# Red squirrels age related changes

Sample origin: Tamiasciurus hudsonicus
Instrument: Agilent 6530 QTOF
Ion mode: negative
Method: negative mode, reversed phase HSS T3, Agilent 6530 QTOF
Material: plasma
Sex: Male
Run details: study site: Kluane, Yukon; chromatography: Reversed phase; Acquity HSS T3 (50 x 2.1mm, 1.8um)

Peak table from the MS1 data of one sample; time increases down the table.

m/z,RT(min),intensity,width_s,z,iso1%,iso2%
119.908,22.39,1.6e3,5,-,-,-
864.550,22.39,1.6e3,7,1,36,-
906.541,22.39,1.5e3,5,-,-,-
826.471,22.39,1.5e3,3,-,-,-
782.448,22.39,1.5e3,4,-,-,-
441.281,22.39,7.3e3,3,1,26,39
726.418,22.39,5.6e3,4,1,42,-
381.260,22.39,4.5e3,4,1,36,47
341.269,22.39,3.4e3,3,-,-,-
407.281,22.39,2.3e3,3,-,-,-
714.415,22.39,2.2e3,5,-,-,-
794.442,22.39,1.9e3,3,1,43,-
305.179,22.40,4.6e3,12,1,19,-
706.398,22.40,3.8e3,4,1,34,-
173.926,22.40,3.1e3,9,-,-,-
526.295,22.40,3.0e3,3,-,-,-
241.217,22.40,2.3e3,4,-,-,-
704.394,22.40,1.7e3,8,-,-,-
684.405,22.40,1.6e3,3,-,-,-
691.406,22.40,1.5e3,3,-,-,-
491.342,22.40,1.4e3,6,-,-,-
842.521,22.41,3.8e3,4,1,52,-
636.364,22.41,2.4e3,3,-,-,-
505.351,22.41,1.9e3,5,-,-,-
639.284,22.41,1.9e3,5,-,-,-
343.229,22.41,1.8e3,2,-,-,-
652.295,22.43,6.9e3,5,1,40,-
528.292,22.43,1.4e3,3,-,-,-
239.201,22.44,4.4e3,4,-,-,-
401.222,22.44,2.6e3,3,-,-,-
445.297,22.44,2.5e3,3,-,-,-
421.203,22.44,1.7e3,4,-,-,-
546.288,22.45,6.3e3,3,-,-,-
957.592,22.45,1.7e3,2,-,-,-
385.243,22.45,1.6e3,2,-,-,-
702.329,22.46,4.0e3,6,-,-,-
409.298,22.46,2.8e3,4,-,-,-
987.643,22.46,1.5e3,6,-,-,-
297.243,22.47,7.9e3,4,1,21,-
664.385,22.47,7.4e3,5,1,41,-
624.311,22.47,3.4e3,5,-,-,-
467.328,22.47,2.6e3,12,1,33,-
354.154,22.47,2.4e3,2,-,-,-
339.216,22.48,5.4e3,3,-,-,-
666.395,22.48,5.3e3,4,1,48,24
698.421,22.48,5.2e3,3,1,33,-
686.385,22.48,3.2e3,4,1,33,-
530.305,22.48,2.0e3,6,-,-,-
512.334,22.48,1.7e3,3,-,-,-
319.159,22.48,1.7e3,5,-,-,-
594.344,22.48,1.6e3,5,-,-,-
307.200,22.48,1.5e3,2,-,-,-
782.443,22.48,1.5e3,4,-,-,-
870.512,22.49,4.3e3,7,1,52,-
872.524,22.49,3.2e3,14,-,-,-
608.351,22.49,3.1e3,4,1,42,-
431.315,22.49,2.9e3,3,-,-,-
520.273,22.49,2.0e3,7,-,-,-
548.331,22.49,1.5e3,6,-,-,-
750.454,22.49,5.9e3,5,1,48,-
356.130,22.49,5.6e3,4,-,-,-
327.126,22.49,4.8e3,2,-,-,-
538.333,22.49,4.2e3,3,1,49,-
718.424,22.49,3.8e3,5,1,45,-
346.101,22.49,3.1e3,3,-,-,-
788.443,22.49,2.7e3,6,1,41,-
583.357,22.49,2.6e3,3,-,-,-
852.486,22.49,2.3e3,5,1,50,50
285.162,22.49,2.2e3,2,-,-,-
742.423,22.49,2.0e3,5,1,51,86
514.307,22.49,1.9e3,3,-,-,-
414.139,22.49,1.8e3,4,-,-,-
892.525,22.49,1.8e3,4,-,-,-
914.532,22.49,1.8e3,6,1,57,75
596.342,22.49,1.7e3,3,1,56,-
820.467,22.49,1.6e3,3,1,54,-
824.469,22.49,1.5e3,5,-,-,-
273.208,22.50,6.3e3,3,-,-,-
710.423,22.50,6.1e3,4,1,54,-
573.492,22.50,5.9e3,3,1,44,-
559.477,22.50,5.4e3,3,1,44,21
752.439,22.50,4.7e3,4,1,46,68
616.361,22.50,4.2e3,3,1,41,-
375.133,22.50,3.9e3,4,-,-,-
400.156,22.50,3.7e3,2,1,37,-
363.175,22.50,2.2e3,3,-,-,-
866.506,22.50,2.0e3,5,1,63,75
850.482,22.50,1.9e3,3,1,48,-
678.400,22.50,1.6e3,4,-,-,-
736.545,22.51,3.8e3,2,-,-,-
353.201,22.51,3.2e3,11,-,-,-
724.444,22.51,2.6e3,4,1,52,-
723.456,22.51,2.1e3,9,-,-,-
623.345,22.52,5.2e3,2,-,-,-
439.341,22.52,4.5e3,5,1,26,-
494.326,22.52,4.3e3,4,-,-,-
640.296,22.52,3.3e3,3,-,-,-
612.307,22.52,3.1e3,4,-,-,-
626.284,22.52,2.9e3,3,-,-,-
818.462,22.52,2.1e3,10,1,57,-
820.481,22.52,1.9e3,10,-,-,-
762.445,22.52,1.8e3,6,-,-,-
355.285,22.52,1.7e3,3,-,-,-
421.282,22.52,1.6e3,3,-,-,-
756.446,22.52,1.5e3,4,-,-,-
668.380,22.53,5.4e3,4,1,35,-
435.311,22.53,2.3e3,9,-,-,-
363.252,22.53,2.1e3,5,-,-,-
975.637,22.53,1.5e3,2,-,-,-
690.398,22.54,7.5e3,5,1,44,-
784.453,22.54,1.6e3,4,-,-,-
814.460,22.54,1.5e3,5,-,-,-
449.327,22.54,7.3e3,6,1,32,-
406.146,22.54,2.9e3,7,-,-,-
327.264,22.54,2.9e3,5,-,-,-
312.172,22.54,2.3e3,13,-,-,-
868.526,22.54,1.5e3,2,-,-,-
680.406,22.55,5.8e3,4,1,44,-
516.325,22.55,4.4e3,3,1,33,40
720.420,22.55,2.3e3,6,-,-,-
768.442,22.55,1.7e3,7,-,-,-
912.524,22.55,1.5e3,8,-,-,-
715.444,22.55,1.5e3,4,-,-,-
684.402,22.56,5.1e3,5,-,-,-
438.307,22.56,4.4e3,3,-,-,-
437.326,22.56,4.1e3,3,-,-,-
778.455,22.56,4.0e3,9,1,45,-
758.568,22.56,3.1e3,3,1,52,-
834.477,22.56,3.0e3,6,-,-,-
756.433,22.56,2.6e3,4,-,-,-
661.369,22.56,2.5e3,3,-,-,-
361.274,22.56,2.4e3,5,-,-,-
407.171,22.56,2.3e3,3,-,-,-
776.439,22.56,2.3e3,7,-,-,-
134.892,22.56,1.8e3,4,-,-,-
325.273,22.56,1.5e3,4,-,-,-
838.475,22.56,1.5e3,3,-,-,-
740.436,22.57,9.1e3,4,1,41,22
790.453,22.57,6.4e3,7,1,44,-
504.309,22.57,6.0e3,3,-,-,-
335.176,22.57,5.4e3,3,-,-,-
555.438,22.57,4.7e3,3,-,-,-
770.446,22.57,4.4e3,3,1,45,-
730.421,22.57,3.9e3,4,1,39,68
396.117,22.57,3.8e3,4,-,-,-
816.464,22.57,3.7e3,6,1,55,-
323.222,22.57,3.2e3,3,-,-,-
808.453,22.57,3.2e3,6,1,57,-
780.441,22.57,2.8e3,4,1,36,-
760.432,22.57,2.5e3,12,1,45,90
721.448,22.57,2.4e3,5,-,-,-
646.403,22.57,2.4e3,3,-,-,-
700.403,22.57,2.1e3,4,-,-,-
840.479,22.57,2.0e3,9,-,-,-
807.424,22.57,2.0e3,3,-,-,-
810.464,22.57,1.9e3,4,-,-,-
900.547,22.57,1.9e3,4,-,-,-
647.352,22.57,1.8e3,3,-,-,-
916.575,22.57,1.6e3,4,1,58,-
758.425,22.57,1.5e3,6,1,56,-
398.117,22.57,1.5e3,2,-,-,-
688.399,22.57,1.5e3,7,-,-,-
645.408,22.58,5.0e3,4,-,-,-
702.406,22.58,5.0e3,8,1,46,67
413.193,22.58,4.5e3,4,1,33,-
826.480,22.58,3.8e3,10,1,50,-
676.413,22.58,3.8e3,2,1,44,-
337.162,22.58,3.7e3,3,1,25,-
696.381,22.58,3.1e3,3,-,-,-
652.382,22.58,3.1e3,4,1,46,-
915.604,22.58,3.0e3,3,-,-,-
459.310,22.58,2.5e3,6,-,-,-
464.153,22.58,2.4e3,5,1,42,-
457.284,22.58,2.2e3,6,1,41,-
804.463,22.58,2.1e3,6,-,-,-
973.661,22.58,2.0e3,3,-,-,-
392.167,22.58,1.7e3,5,-,-,-
450.172,22.59,5.6e3,6,1,38,15
738.431,22.59,5.1e3,4,1,43,-
866.526,22.59,3.2e3,8,-,-,-
265.217,22.59,2.7e3,3,-,-,-
550.349,22.59,1.8e3,4,-,-,-
835.505,22.59,1.5e3,11,-,-,-
425.148,22.59,4.0e3,5,-,-,-
297.243,22.60,7.1e3,4,1,23,-
508.341,22.60,5.2e3,3,-,-,-
654.315,22.60,5.0e3,3,-,-,-
463.309,22.60,3.0e3,4,-,-,-
626.326,22.60,2.8e3,4,-,-,-
786.480,22.60,2.4e3,2,-,-,-
974.701,22.60,1.6e3,3,1,63,-
580.365,22.61,5.1e3,5,1,33,-
776.576,22.62,3.2e3,3,1,35,-
788.495,22.62,2.9e3,7,1,41,-
473.323,22.62,2.8e3,4,-,-,-
633.373,22.62,2.2e3,2,-,-,-
806.455,22.62,2.2e3,9,-,-,-
785.476,22.62,2.2e3,6,-,-,-
716.418,22.63,7.9e3,5,1,46,-
728.435,22.63,6.0e3,4,1,42,-
593.276,22.63,4.6e3,6,-,-,-
696.412,22.63,4.4e3,3,1,50,-
745.579,22.63,3.0e3,3,1,62,34
759.596,22.63,2.2e3,3,-,-,-
538.351,22.63,2.2e3,3,-,-,-
714.418,22.63,2.1e3,4,-,-,-
838.482,22.63,1.8e3,4,-,-,-
706.420,22.64,5.1e3,8,1,38,-
750.430,22.64,4.4e3,4,-,-,-
904.523,22.64,3.4e3,9,1,50,-
678.400,22.64,2.8e3,6,-,-,-
450.305,22.64,2.8e3,5,-,-,-
712.414,22.64,2.5e3,5,-,-,-
900.533,22.64,2.3e3,5,1,64,87
423.313,22.64,2.1e3,5,-,-,-
609.370,22.64,1.7e3,3,-,-,-
798.467,22.64,1.6e3,4,-,-,-
912.530,22.64,1.5e3,5,1,65,-
353.142,22.64,1.5e3,3,-,-,-
690.422,22.64,5.9e3,3,1,44,-
542.338,22.64,5.6e3,3,-,-,-
634.382,22.64,4.7e3,4,1,48,-
393.293,22.64,4.2e3,13,-,-,-
890.539,22.64,4.0e3,4,1,52,85
426.172,22.64,3.9e3,4,-,-,-
906.533,22.64,3.8e3,12,1,56,58
888.537,22.64,3.7e3,9,-,-,-
682.426,22.64,3.6e3,3,-,-,-
705.404,22.64,3.4e3,3,-,-,-
764.448,22.64,3.2e3,4,1,50,-
620.365,22.64,3.0e3,3,-,-,-
382.146,22.64,2.9e3,4,-,-,-
648.386,22.64,2.8e3,4,1,53,-
922.540,22.64,2.6e3,5,1,66,-
774.448,22.64,2.4e3,4,-,-,-
794.465,22.64,2.4e3,3,1,60,-
676.391,22.64,2.2e3,5,-,-,-
804.475,22.64,2.2e3,4,1,53,-
608.363,22.64,2.1e3,4,-,-,-
914.539,22.64,2.0e3,4,1,59,-
818.482,22.64,2.0e3,4,-,-,-
780.451,22.64,1.9e3,4,1,50,-
882.513,22.64,1.7e3,12,1,64,104
894.542,22.64,1.7e3,4,-,-,-
948.540,22.64,1.7e3,12,-,-,-
440.152,22.64,1.6e3,4,-,-,-
918.532,22.64,1.6e3,12,1,67,-
798.456,22.64,1.5e3,8,-,-,-
797.471,22.64,1.5e3,3,-,-,-
491.359,22.64,1.5e3,7,-,-,-
638.390,22.65,9.0e3,2,1,19,-
367.246,22.65,7.5e3,3,1,24,34
599.509,22.65,7.3e3,4,1,42,-
381.261,22.65,5.3e3,4,1,26,39
585.492,22.65,5.1e3,4,1,54,-
874.533,22.65,4.2e3,13,1,53,-
464.317,22.65,3.2e3,3,-,-,-
650.386,22.65,3.2e3,4,1,48,-
730.428,22.65,3.1e3,5,1,45,-
746.444,22.65,3.0e3,4,1,52,87
461.327,22.65,3.0e3,3,-,-,-
864.529,22.65,2.9e3,12,-,-,-
842.491,22.65,2.7e3,7,1,51,-
365.246,22.65,2.7e3,4,-,-,-
309.205,22.65,2.5e3,4,-,-,-
776.451,22.65,2.5e3,6,1,49,-
930.539,22.65,2.4e3,12,1,46,78
375.275,22.65,2.4e3,3,-,-,-
808.464,22.65,2.4e3,4,-,-,-
786.464,22.65,2.4e3,2,1,52,-
896.524,22.65,2.4e3,4,1,59,107
848.505,22.65,2.0e3,7,-,-,-
810.478,22.65,2.0e3,5,1,47,71
880.522,22.65,1.9e3,7,-,-,-
858.503,22.65,1.8e3,8,1,67,-
822.474,22.65,1.7e3,13,1,58,104
873.532,22.65,1.6e3,11,-,-,-
255.228,22.65,1.6e3,5,-,-,-
850.516,22.65,1.6e3,4,1,61,-
688.393,22.65,1.5e3,6,-,-,-
934.549,22.65,1.5e3,8,1,60,-
463.330,22.65,1.5e3,7,-,-,-
836.490,22.65,1.5e3,13,-,-,-
708.415,22.66,6.2e3,8,1,44,-
720.420,22.66,3.8e3,4,-,-,-
752.459,22.66,3.4e3,3,-,-,-
595.350,22.66,3.2e3,3,-,-,-
834.492,22.66,2.7e3,6,-,-,-
754.440,22.66,2.6e3,4,1,45,-
721.435,22.66,2.3e3,4,-,-,-
860.508,22.66,2.1e3,8,-,-,-
920.534,22.66,2.0e3,6,-,-,-
802.477,22.66,1.9e3,6,1,61,-
662.400,22.66,1.9e3,5,-,-,-
741.453,22.66,1.7e3,4,-,-,-
414.173,22.66,1.7e3,3,-,-,-
684.412,22.67,2.7e3,4,-,-,-
640.294,22.67,2.2e3,5,-,-,-
285.244,22.67,1.8e3,5,-,-,-
373.310,22.67,1.6e3,6,-,-,-
652.383,22.68,3.7e3,4,1,35,-
686.403,22.68,2.7e3,6,1,50,-
708.650,22.68,1.7e3,9,-,-,-
596.359,22.69,4.0e3,4,1,50,-
301.217,22.69,3.5e3,4,1,22,-
489.340,22.69,2.2e3,4,-,-,-
439.342,22.70,4.4e3,5,1,31,-
287.222,22.70,2.6e3,3,-,-,-
573.490,22.70,2.2e3,6,1,49,-
561.347,22.71,4.5e3,3,-,-,-
587.503,22.71,3.3e3,6,1,59,-
766.451,22.71,3.1e3,18,1,54,-
828.500,22.71,2.1e3,5,-,-,-
494.327,22.72,4.2e3,4,-,-,-
548.300,22.72,2.0e3,5,-,-,-
637.362,22.73,4.0e3,4,-,-,-
659.505,22.73,3.8e3,3,1,59,-
941.670,22.73,2.2e3,6,-,-,-
817.486,22.73,1.8e3,6,-,-,-
299.259,22.74,8.3e3,4,1,24,-
943.636,22.74,7.7e3,2,1,84,78
395.223,22.74,6.3e3,2,1,24,-
734.427,22.74,5.7e3,4,1,36,-
967.638,22.74,4.6e3,2,-,-,-
754.449,22.74,4.1e3,5,-,-,-
650.523,22.74,3.8e3,3,-,-,-
842.507,22.74,3.1e3,15,-,-,-
550.352,22.74,2.8e3,3,-,-,-
476.188,22.74,2.7e3,3,1,46,-
793.488,22.74,2.2e3,7,-,-,-
755.463,22.74,2.2e3,3,-,-,-
970.645,22.74,2.1e3,2,-,-,-
816.486,22.74,1.8e3,8,-,-,-
918.569,22.74,1.6e3,2,-,-,-
843.521,22.74,1.5e3,6,-,-,-
429.302,22.75,8.1e3,3,1,29,-
455.326,22.75,5.5e3,3,-,-,-
690.408,22.75,4.8e3,3,1,57,-
685.407,22.75,4.1e3,4,-,-,-
363.209,22.75,3.9e3,3,-,-,-
403.158,22.75,2.8e3,3,-,-,-
871.575,22.75,2.7e3,2,-,-,-
923.630,22.75,2.3e3,2,-,-,-
756.457,22.75,2.3e3,6,-,-,-
624.391,22.75,1.8e3,3,-,-,-
365.210,22.75,1.7e3,3,-,-,-
511.365,22.75,1.6e3,4,-,-,-
668.409,22.75,4.4e3,4,1,37,-
607.454,22.75,4.2e3,8,-,-,-
321.177,22.75,3.8e3,5,-,-,-
946.631,22.75,3.2e3,3,1,54,-
131.945,22.75,3.1e3,5,-,-,-
361.193,22.75,2.8e3,2,-,-,-
441.306,22.75,1.9e3,2,-,-,-
529.369,22.75,1.7e3,5,-,-,-
419.316,22.76,8.7e3,5,1,31,-
116.928,22.76,7.7e3,5,-,-,-
700.406,22.76,7.4e3,4,1,61,-
453.340,22.76,6.7e3,2,1,28,-
466.167,22.76,6.0e3,5,1,37,-
829.610,22.76,5.6e3,2,-,-,-
369.245,22.76,3.9e3,4,-,-,-
784.478,22.76,3.8e3,6,-,-,-
584.352,22.76,3.5e3,3,-,-,-
459.297,22.76,3.3e3,4,-,-,-
877.642,22.76,3.1e3,3,-,-,-
748.446,22.76,3.0e3,5,-,-,-
762.465,22.76,2.9e3,8,1,46,-
851.539,22.76,2.8e3,9,-,-,-
578.351,22.76,2.7e3,4,-,-,-
672.415,22.76,2.5e3,4,-,-,-
383.310,22.76,2.5e3,5,-,-,-
443.300,22.76,2.4e3,5,-,-,-
660.393,22.76,2.3e3,8,-,-,-
676.411,22.76,2.3e3,9,1,51,-
659.406,22.76,2.3e3,5,-,-,-
640.409,22.76,2.2e3,3,-,-,-
658.392,22.76,2.2e3,4,-,-,-
714.433,22.76,2.1e3,13,-,-,-
990.687,22.76,2.1e3,3,-,-,-
442.160,22.76,1.9e3,3,-,-,-
767.480,22.76,1.9e3,4,-,-,-
134.891,22.76,1.8e3,3,-,-,-
771.483,22.76,1.7e3,7,-,-,-
966.658,22.76,1.7e3,3,-,-,-
638.401,22.76,1.7e3,7,-,-,-
742.451,22.76,1.6e3,5,-,-,-
405.177,22.76,1.5e3,3,-,-,-
425.324,22.76,1.5e3,5,-,-,-
597.158,22.76,1.4e3,4,-,-,-
790.519,22.77,7.1e3,4,1,51,-
506.326,22.77,7.0e3,3,1,40,-
415.208,22.77,5.9e3,3,1,23,-
879.578,22.77,5.1e3,6,-,-,-
883.674,22.77,5.0e3,2,1,54,-
730.431,22.77,3.0e3,5,1,50,-
693.421,22.77,2.8e3,4,-,-,-
724.439,22.77,2.5e3,6,-,-,-
725.575,22.77,2.4e3,4,1,61,-
717.446,22.77,2.3e3,6,-,-,-
